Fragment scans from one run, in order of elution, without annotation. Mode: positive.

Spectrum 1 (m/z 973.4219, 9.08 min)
{353.2376, 15%}, {353.3386, 15%}, {355.2940, 15%}, {643.2988, 100%}, {643.4294, 17%}, {644.3035, 49%}, {645.3079, 22%}, {663.2641, 16%}, {886.2007, 14%}, {913.2119, 15%}

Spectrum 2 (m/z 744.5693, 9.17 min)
{125.0076, 8%}, {164.0105, 9%}, {184.0746, 100%}, {185.0797, 12%}, {583.5087, 9%}, {603.5408, 38%}, {604.5494, 20%}, {605.5545, 20%}, {703.4708, 29%}, {740.5567, 11%}

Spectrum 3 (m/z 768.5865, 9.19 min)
{164.0106, 14%}, {184.0748, 100%}, {185.0774, 8%}, {226.9534, 13%}, {362.9239, 9%}, {604.5371, 10%}, {625.5166, 10%}, {708.5042, 9%}, {754.5368, 8%}, {768.5816, 12%}

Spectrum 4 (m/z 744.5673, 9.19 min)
{164.0065, 11%}, {184.0746, 100%}, {200.9571, 8%}, {472.9109, 7%}, {603.5373, 56%}, {604.5411, 30%}, {605.5553, 17%}, {617.2833, 6%}, {682.5065, 7%}, {703.4663, 15%}

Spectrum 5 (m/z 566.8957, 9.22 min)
{104.1130, 26%}, {134.9985, 29%}, {158.9643, 67%}, {226.9538, 100%}, {267.2771, 21%}, {282.2827, 28%}, {294.9404, 22%}, {308.9207, 28%}, {392.8618, 28%}, {548.4655, 24%}

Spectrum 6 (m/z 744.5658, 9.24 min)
{164.0044, 13%}, {165.0127, 7%}, {184.0751, 100%}, {226.9535, 10%}, {336.9348, 14%}, {382.3107, 8%}, {603.5435, 39%}, {604.5457, 31%}, {605.5460, 14%}, {606.5637, 8%}

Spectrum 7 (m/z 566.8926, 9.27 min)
{90.9823, 20%}, {104.1058, 19%}, {135.0887, 13%}, {158.9648, 24%}, {164.1191, 13%}, {195.1017, 17%}, {226.9546, 100%}, {227.9514, 20%}, {481.3443, 15%}, {532.3612, 13%}

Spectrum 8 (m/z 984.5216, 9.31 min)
{472.9023, 26%}, {472.9326, 28%}, {780.5627, 100%}, {781.5565, 64%}, {782.5546, 32%}, {811.1219, 33%}, {818.9170, 29%}, {848.5422, 60%}, {850.5782, 44%}, {885.2471, 27%}

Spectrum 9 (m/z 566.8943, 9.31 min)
{158.9669, 36%}, {211.9661, 19%}, {226.9541, 100%}, {227.9535, 18%}, {289.1654, 18%}, {309.3441, 20%}, {511.8623, 22%}, {523.3172, 18%}, {532.3566, 21%}, {565.3444, 19%}

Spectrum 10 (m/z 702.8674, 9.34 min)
{158.9638, 13%}, {164.9283, 12%}, {178.0906, 11%}, {184.0750, 100%}, {185.0763, 12%}, {218.9300, 12%}, {226.9539, 61%}, {237.2274, 13%}, {265.2766, 12%}, {362.9319, 22%}

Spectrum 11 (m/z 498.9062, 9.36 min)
{90.9766, 23%}, {153.0040, 22%}, {158.9668, 85%}, {226.9530, 100%}, {235.1720, 15%}, {291.2029, 26%}, {300.8899, 24%}, {421.1554, 16%}, {496.3397, 25%}, {497.3423, 23%}

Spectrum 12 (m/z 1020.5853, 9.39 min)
{796.5082, 13%}, {816.5894, 15%}, {820.7918, 14%}, {848.5387, 13%}, {884.6118, 100%}, {884.7380, 16%}, {885.6129, 44%}, {886.5876, 16%}, {886.6342, 22%}, {901.6654, 17%}

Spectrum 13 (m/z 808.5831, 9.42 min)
{146.9846, 20%}, {184.0742, 100%}, {604.5335, 14%}, {623.5108, 26%}, {747.5054, 33%}, {748.4937, 17%}, {749.5132, 29%}, {749.5851, 16%}, {806.5705, 34%}, {808.5891, 48%}

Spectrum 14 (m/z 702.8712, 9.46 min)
{158.9702, 13%}, {184.0763, 70%}, {185.0709, 13%}, {226.9542, 100%}, {265.2571, 21%}, {330.8944, 14%}, {339.2893, 19%}, {362.9325, 40%}, {430.9214, 15%}, {563.5364, 13%}

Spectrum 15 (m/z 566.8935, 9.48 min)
{90.9804, 16%}, {158.9645, 34%}, {226.9520, 100%}, {227.9614, 18%}, {282.2794, 10%}, {307.1568, 13%}, {402.2063, 15%}, {433.1989, 12%}, {469.7827, 16%}, {509.3753, 10%}

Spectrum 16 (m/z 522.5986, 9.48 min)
{184.8923, 7%}, {200.9548, 6%}, {241.2723, 6%}, {249.1159, 7%}, {270.3243, 6%}, {270.8877, 6%}, {322.8741, 7%}, {353.1665, 7%}, {520.5120, 7%}, {522.6041, 100%}

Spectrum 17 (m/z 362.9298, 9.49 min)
{90.9785, 100%}, {158.9659, 69%}, {221.1175, 47%}, {226.9516, 78%}, {262.2513, 31%}, {278.8958, 31%}, {300.8933, 42%}, {301.8953, 35%}, {330.3154, 36%}, {361.2193, 34%}

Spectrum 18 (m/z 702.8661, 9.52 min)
{158.9656, 21%}, {184.0759, 89%}, {185.0745, 21%}, {226.9536, 100%}, {242.9290, 11%}, {281.2872, 14%}, {325.2853, 12%}, {362.9291, 20%}, {526.8195, 11%}, {563.5602, 12%}

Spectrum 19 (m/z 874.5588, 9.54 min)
{226.9589, 37%}, {352.2508, 22%}, {362.9272, 32%}, {685.8344, 22%}, {747.4908, 27%}, {806.5754, 100%}, {807.5769, 79%}, {809.5186, 22%}, {809.5773, 41%}, {810.5980, 22%}

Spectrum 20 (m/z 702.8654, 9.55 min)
{184.0745, 100%}, {226.9529, 72%}, {284.2993, 11%}, {295.8537, 11%}, {311.2547, 13%}, {339.2933, 21%}, {362.9271, 29%}, {364.2840, 14%}, {548.8198, 12%}, {596.8414, 10%}

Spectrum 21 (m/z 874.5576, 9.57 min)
{104.1089, 30%}, {207.1149, 28%}, {307.9735, 29%}, {697.5188, 32%}, {747.4952, 27%}, {765.1559, 27%}, {806.5746, 93%}, {807.5900, 86%}, {808.5861, 100%}, {809.6006, 38%}

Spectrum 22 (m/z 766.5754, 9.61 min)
{164.0130, 8%}, {184.0750, 100%}, {185.0793, 14%}, {197.9698, 8%}, {226.9504, 25%}, {336.9166, 8%}, {362.9250, 8%}, {639.4569, 7%}, {707.4946, 10%}, {766.5707, 19%}

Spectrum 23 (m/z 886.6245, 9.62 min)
{226.9512, 31%}, {283.0235, 34%}, {403.2167, 27%}, {407.2831, 21%}, {490.8482, 24%}, {592.8031, 27%}, {782.5698, 32%}, {806.5711, 30%}, {821.5502, 25%}, {886.6208, 100%}

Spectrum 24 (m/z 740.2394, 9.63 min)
{150.0812, 27%}, {184.0749, 43%}, {226.9511, 28%}, {413.2693, 23%}, {559.4684, 25%}, {699.2135, 100%}, {700.2134, 74%}, {701.2175, 77%}, {702.2198, 40%}, {738.5560, 48%}

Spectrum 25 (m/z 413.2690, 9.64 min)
{140.9585, 62%}, {150.1288, 100%}, {162.9484, 46%}, {278.8990, 52%}, {282.8682, 41%}, {331.1877, 38%}, {335.1946, 41%}, {337.2125, 35%}, {339.2182, 34%}, {411.3175, 41%}

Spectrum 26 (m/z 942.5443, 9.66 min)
{200.9563, 27%}, {226.9499, 36%}, {359.3419, 24%}, {430.9030, 25%}, {770.8643, 25%}, {782.7287, 30%}, {806.5704, 84%}, {807.5895, 100%}, {808.5856, 43%}, {809.5900, 40%}

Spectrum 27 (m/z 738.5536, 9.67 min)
{158.9692, 36%}, {162.9458, 34%}, {184.0728, 94%}, {200.9515, 51%}, {363.2685, 33%}, {381.9683, 33%}, {681.4856, 100%}, {682.4977, 36%}, {736.5867, 44%}, {738.5515, 56%}

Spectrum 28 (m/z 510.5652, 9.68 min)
{158.9667, 35%}, {240.9262, 38%}, {247.1283, 31%}, {254.2875, 60%}, {258.2745, 32%}, {269.3046, 30%}, {492.5610, 47%}, {493.5637, 33%}, {508.3354, 47%}, {510.5683, 100%}

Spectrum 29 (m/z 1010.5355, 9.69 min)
{226.9548, 30%}, {491.8408, 33%}, {740.1505, 30%}, {780.5580, 32%}, {781.5407, 30%}, {806.5777, 100%}, {806.6633, 58%}, {807.6003, 41%}, {808.5804, 39%}, {874.5496, 40%}

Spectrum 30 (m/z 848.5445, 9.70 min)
{284.9170, 12%}, {437.3614, 13%}, {439.2134, 12%}, {712.7470, 11%}, {721.4828, 22%}, {722.4963, 17%}, {780.5602, 100%}, {781.5599, 42%}, {782.5641, 26%}, {845.6144, 14%}

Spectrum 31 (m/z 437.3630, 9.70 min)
{128.9539, 100%}, {184.8950, 72%}, {191.0697, 76%}, {240.0929, 60%}, {241.9250, 79%}, {320.1229, 94%}, {344.8532, 59%}, {347.8830, 78%}, {434.3844, 60%}, {437.3657, 63%}

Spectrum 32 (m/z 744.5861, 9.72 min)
{158.9692, 34%}, {184.0755, 100%}, {226.9529, 47%}, {404.9232, 49%}, {472.9110, 56%}, {540.9039, 44%}, {603.5362, 77%}, {603.5992, 40%}, {605.5535, 62%}, {744.5920, 55%}

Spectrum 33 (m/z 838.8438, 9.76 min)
{158.9651, 19%}, {184.0742, 66%}, {226.9513, 17%}, {362.9257, 42%}, {430.9195, 100%}, {437.1928, 15%}, {498.9022, 20%}, {771.5109, 20%}, {806.5792, 19%}, {808.5846, 16%}

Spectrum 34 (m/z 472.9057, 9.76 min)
{135.0033, 88%}, {158.9603, 50%}, {200.9582, 100%}, {250.1629, 36%}, {270.9827, 39%}, {363.1927, 37%}, {364.1757, 58%}, {420.8532, 46%}, {431.3493, 44%}, {471.3304, 81%}

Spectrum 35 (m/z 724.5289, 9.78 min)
{164.0080, 100%}, {226.9519, 65%}, {542.4899, 50%}, {559.5088, 38%}, {562.5276, 57%}, {585.5225, 46%}, {679.4572, 37%}, {681.4859, 77%}, {682.4903, 41%}, {724.5286, 85%}

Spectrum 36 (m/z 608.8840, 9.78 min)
{135.0033, 19%}, {200.0952, 16%}, {200.9545, 100%}, {226.9709, 20%}, {253.1053, 21%}, {265.9698, 17%}, {270.9774, 28%}, {416.8535, 17%}, {417.8374, 17%}, {456.8418, 18%}

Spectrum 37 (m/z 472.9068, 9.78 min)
{129.9888, 20%}, {135.0058, 30%}, {172.1179, 20%}, {200.9529, 100%}, {229.9700, 17%}, {263.1351, 17%}, {265.9609, 18%}, {270.9824, 17%}, {311.3109, 20%}, {331.1660, 18%}

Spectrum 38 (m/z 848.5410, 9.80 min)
{226.9578, 41%}, {336.9262, 27%}, {430.9258, 20%}, {457.4205, 18%}, {721.4784, 29%}, {752.7869, 18%}, {780.5554, 100%}, {781.5656, 83%}, {782.5574, 67%}, {782.5972, 21%}

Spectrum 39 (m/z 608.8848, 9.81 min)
{123.1161, 22%}, {135.0008, 40%}, {140.1407, 24%}, {172.1153, 21%}, {200.9547, 100%}, {226.9504, 35%}, {227.9584, 22%}, {270.9783, 53%}, {310.3145, 25%}, {336.9323, 22%}

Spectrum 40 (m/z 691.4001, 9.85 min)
{184.0813, 38%}, {200.9523, 18%}, {226.9563, 56%}, {336.9458, 22%}, {424.1463, 21%}, {432.8634, 21%}, {490.8526, 20%}, {617.8768, 19%}, {628.5086, 18%}, {691.4059, 100%}

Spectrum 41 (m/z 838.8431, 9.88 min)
{184.0707, 27%}, {208.0008, 24%}, {226.9559, 61%}, {362.9299, 100%}, {430.9168, 56%}, {460.9302, 24%}, {644.8588, 24%}, {770.5328, 25%}, {774.5486, 27%}, {809.5752, 31%}

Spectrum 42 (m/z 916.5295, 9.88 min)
{283.0322, 28%}, {437.1845, 23%}, {577.9297, 26%}, {703.8911, 27%}, {705.9783, 24%}, {735.9657, 24%}, {780.5574, 100%}, {782.5554, 32%}, {828.7820, 25%}, {875.4155, 26%}

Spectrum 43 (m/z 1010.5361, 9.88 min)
{106.9548, 44%}, {226.9508, 54%}, {733.7753, 39%}, {806.5760, 100%}, {807.5681, 76%}, {807.6140, 46%}, {874.5425, 45%}, {874.5694, 42%}, {877.2596, 37%}, {928.5576, 36%}

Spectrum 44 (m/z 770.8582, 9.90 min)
{150.1324, 20%}, {164.0126, 61%}, {184.0740, 100%}, {226.9525, 77%}, {362.9286, 93%}, {430.9188, 31%}, {627.5368, 23%}, {629.5523, 23%}, {731.4969, 25%}, {768.5493, 48%}

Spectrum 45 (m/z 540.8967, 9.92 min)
{135.0072, 30%}, {158.9676, 15%}, {200.9539, 100%}, {270.9815, 14%}, {344.8606, 13%}, {350.1100, 11%}, {475.4157, 10%}, {505.2335, 13%}, {537.5834, 19%}, {538.6119, 20%}

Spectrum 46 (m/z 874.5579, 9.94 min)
{226.9547, 29%}, {329.9538, 15%}, {452.8647, 17%}, {638.8336, 16%}, {697.8110, 19%}, {741.5860, 16%}, {747.5064, 18%}, {806.5736, 100%}, {807.5823, 53%}, {808.5660, 21%}

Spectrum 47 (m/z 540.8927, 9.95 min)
{135.0085, 38%}, {150.1300, 18%}, {158.9645, 30%}, {200.9534, 100%}, {265.2798, 17%}, {265.9623, 17%}, {398.8685, 16%}, {538.5852, 44%}, {538.6311, 20%}, {539.2435, 18%}

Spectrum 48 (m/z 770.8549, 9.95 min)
{159.9694, 18%}, {164.0085, 21%}, {172.9702, 18%}, {184.0750, 83%}, {226.9529, 93%}, {294.9378, 25%}, {362.9307, 100%}, {430.9124, 41%}, {631.5807, 24%}, {721.4659, 25%}

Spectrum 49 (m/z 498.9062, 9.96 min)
{156.1439, 14%}, {158.9660, 100%}, {194.0939, 16%}, {226.9553, 94%}, {229.0866, 14%}, {255.2342, 19%}, {299.9171, 15%}, {322.8680, 24%}, {496.5403, 17%}, {496.8275, 16%}

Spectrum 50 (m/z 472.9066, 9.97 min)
{132.9920, 38%}, {133.9899, 17%}, {135.0045, 100%}, {140.1501, 17%}, {141.1485, 16%}, {179.0639, 18%}, {191.0724, 17%}, {200.9537, 34%}, {292.1716, 21%}, {471.3525, 23%}

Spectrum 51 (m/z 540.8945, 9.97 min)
{134.9999, 28%}, {150.1251, 15%}, {158.9662, 33%}, {159.9694, 18%}, {200.9536, 100%}, {296.3400, 14%}, {471.4233, 16%}, {492.5648, 14%}, {538.5998, 25%}, {539.2574, 16%}

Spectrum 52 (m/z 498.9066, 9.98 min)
{90.9772, 23%}, {158.9652, 100%}, {172.1179, 13%}, {226.9536, 62%}, {230.9338, 12%}, {241.0436, 13%}, {267.1176, 13%}, {271.1956, 11%}, {349.1834, 12%}, {435.3596, 15%}

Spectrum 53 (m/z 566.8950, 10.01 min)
{153.1320, 9%}, {158.9639, 44%}, {226.9531, 100%}, {227.9575, 11%}, {281.2972, 12%}, {296.1276, 8%}, {310.3154, 7%}, {322.8849, 8%}, {362.8628, 8%}, {512.8442, 7%}

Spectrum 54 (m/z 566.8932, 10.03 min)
{158.9657, 35%}, {175.0309, 8%}, {226.9546, 100%}, {228.9586, 11%}, {248.9054, 7%}, {282.2727, 13%}, {362.9348, 10%}, {366.9165, 8%}, {388.8681, 8%}, {532.8710, 8%}

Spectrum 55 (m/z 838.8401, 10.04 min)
{158.9677, 31%}, {184.0718, 33%}, {226.9547, 100%}, {362.9291, 80%}, {430.9165, 52%}, {441.2177, 21%}, {498.9041, 21%}, {566.8986, 30%}, {772.5460, 30%}, {806.5655, 21%}

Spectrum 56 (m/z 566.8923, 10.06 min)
{90.9785, 7%}, {158.9657, 53%}, {159.9820, 8%}, {164.0808, 7%}, {226.9521, 100%}, {227.9580, 9%}, {282.2791, 11%}, {283.2901, 11%}, {310.3190, 7%}, {328.3326, 7%}

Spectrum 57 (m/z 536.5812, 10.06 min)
{129.9876, 11%}, {158.9637, 15%}, {195.0043, 10%}, {197.9784, 16%}, {200.9576, 11%}, {265.9690, 11%}, {298.9176, 14%}, {332.1808, 12%}, {512.7947, 11%}, {536.5857, 100%}

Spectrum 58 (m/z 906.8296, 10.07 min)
{226.9536, 65%}, {362.9321, 100%}, {369.1449, 58%}, {430.9264, 85%}, {551.8731, 56%}, {566.8951, 81%}, {634.8713, 47%}, {727.7713, 50%}, {771.4998, 48%}, {782.5561, 56%}

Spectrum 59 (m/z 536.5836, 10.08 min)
{135.0008, 8%}, {197.9754, 11%}, {200.9545, 6%}, {226.9550, 6%}, {264.2694, 6%}, {266.9648, 7%}, {277.1502, 9%}, {279.1683, 6%}, {534.3342, 7%}, {536.5829, 100%}

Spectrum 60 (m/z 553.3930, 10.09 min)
{129.9865, 40%}, {180.9704, 37%}, {200.9181, 32%}, {226.9522, 31%}, {263.2061, 35%}, {312.3265, 32%}, {313.1845, 83%}, {314.1884, 46%}, {550.6337, 67%}, {551.6324, 100%}

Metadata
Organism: Homo sapiens
Instrument: maXis
Preparation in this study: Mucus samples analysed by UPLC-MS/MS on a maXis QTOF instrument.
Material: lung mucus (sputum)
Study: CF sinusitis samples
Tags: cystic fibrosis, sinusitis, sputum
Accession: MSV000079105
